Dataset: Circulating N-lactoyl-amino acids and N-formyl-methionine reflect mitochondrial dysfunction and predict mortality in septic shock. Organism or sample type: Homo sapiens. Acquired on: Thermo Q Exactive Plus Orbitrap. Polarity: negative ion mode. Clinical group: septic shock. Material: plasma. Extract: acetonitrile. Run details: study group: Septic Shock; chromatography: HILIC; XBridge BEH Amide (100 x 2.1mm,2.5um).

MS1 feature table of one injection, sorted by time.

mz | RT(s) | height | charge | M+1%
352.868 | 324 | 5.1e4 | - | -
337.055 | 325 | 9.8e5 | - | -
343.075 | 325 | 7.2e5 | - | -
200.033 | 325 | 6.3e5 | - | -
277.033 | 325 | 2.9e5 | - | -
873.824 | 325 | 2.5e5 | - | -
181.072 | 325 | 2.4e5 | - | -
435.032 | 325 | 2.3e5 | - | -
168.991 | 325 | 2.0e5 | - | -
233.007 | 325 | 2.0e5 | - | -
283.053 | 325 | 1.8e5 | - | -
217.012 | 325 | 1.5e5 | - | -
244.113 | 325 | 1.3e5 | - | -
247.023 | 325 | 7.8e4 | - | -
394.859 | 325 | 7.4e4 | - | -
141.067 | 325 | 5.6e4 | - | -
156.926 | 326 | 6.5e5 | - | -
187.001 | 326 | 4.7e5 | - | -
156.980 | 326 | 4.5e5 | - | -
289.033 | 326 | 3.3e5 | - | -
190.011 | 326 | 2.7e5 | - | -
156.961 | 326 | 2.0e5 | - | -
238.093 | 326 | 1.8e5 | - | -
441.052 | 326 | 1.4e5 | - | -
159.973 | 326 | 1.2e5 | - | -
265.075 | 326 | 1.0e5 | - | -
412.907 | 326 | 9.6e4 | - | -
212.033 | 326 | 9.4e4 | - | -
339.052 | 326 | 6.3e4 | - | -
221.026 | 326 | 5.9e4 | - | -
118.051 | 326 | 4.6e4 | - | -
336.971 | 328 | 7.0e5 | - | -
88.040 | 328 | 5.5e5 | - | -
434.948 | 328 | 4.8e5 | - | -
238.994 | 328 | 4.0e5 | - | -
132.947 | 328 | 3.3e5 | - | -
160.968 | 328 | 2.2e5 | - | -
650.851 | 328 | 2.2e5 | - | -
214.956 | 328 | 2.0e5 | - | -
144.973 | 328 | 1.7e5 | - | -
532.925 | 328 | 1.7e5 | - | -
258.964 | 328 | 1.2e5 | - | -
534.884 | 328 | 1.2e5 | - | -
356.923 | 328 | 9.9e4 | - | -
97.965 | 328 | 9.4e4 | - | -
391.896 | 328 | 9.2e4 | - | -
335.930 | 329 | 8.4e5 | 1 | 13
588.834 | 329 | 8.2e5 | 1 | 16
452.902 | 329 | 7.8e5 | 1 | 17
744.853 | 329 | 6.3e5 | 1 | 23
550.878 | 329 | 5.8e5 | 1 | 14
784.788 | 329 | 5.6e5 | 1 | 29
356.940 | 329 | 4.8e5 | - | -
454.919 | 329 | 4.6e5 | - | -
338.929 | 329 | 4.3e5 | - | -
604.866 | 329 | 4.0e5 | - | -
648.854 | 329 | 3.8e5 | - | -
354.925 | 329 | 3.5e5 | - | -
433.907 | 329 | 3.2e5 | - | -
552.896 | 329 | 3.1e5 | - | -
237.953 | 329 | 3.0e5 | - | -
143.970 | 329 | 2.6e5 | - | -
436.906 | 329 | 2.6e5 | - | -
401.944 | 329 | 2.4e5 | - | -
842.830 | 329 | 2.3e5 | - | -
492.855 | 329 | 2.3e5 | - | -
882.766 | 329 | 2.3e5 | - | -
606.864 | 329 | 1.9e5 | - | -
158.982 | 329 | 1.9e5 | - | -
290.088 | 329 | 1.6e5 | - | -
531.884 | 329 | 1.5e5 | - | -
240.952 | 329 | 1.5e5 | - | -
122.960 | 329 | 1.4e5 | - | -
293.919 | 329 | 1.4e5 | - | -
435.905 | 329 | 1.3e5 | - | -
650.875 | 329 | 1.3e5 | - | -
690.810 | 329 | 1.2e5 | - | -
884.761 | 329 | 1.1e5 | - | -
338.969 | 329 | 1.1e5 | - | -
393.883 | 329 | 9.7e4 | - | -
436.947 | 329 | 9.5e4 | - | -
71.878 | 329 | 9.1e4 | - | -
340.927 | 329 | 8.5e4 | - | -
230.043 | 329 | 7.2e4 | - | -
130.932 | 329 | 5.9e4 | - | -
97.977 | 330 | 5.4e5 | - | -
256.947 | 330 | 3.5e5 | - | -
187.109 | 330 | 3.1e5 | - | -
285.086 | 330 | 1.5e5 | - | -
134.944 | 330 | 1.0e5 | - | -
199.038 | 330 | 1.0e5 | - | -
510.885 | 330 | 9.9e4 | - | -
115.984 | 330 | 8.7e4 | - | -
534.924 | 330 | 6.4e4 | - | -
156.982 | 331 | 9.7e5 | - | -
577.926 | 331 | 9.1e5 | 1 | 20
440.948 | 331 | 7.1e5 | - | -
170.043 | 331 | 5.8e5 | - | -
508.975 | 331 | 4.8e5 | - | -
319.041 | 331 | 4.6e5 | - | -
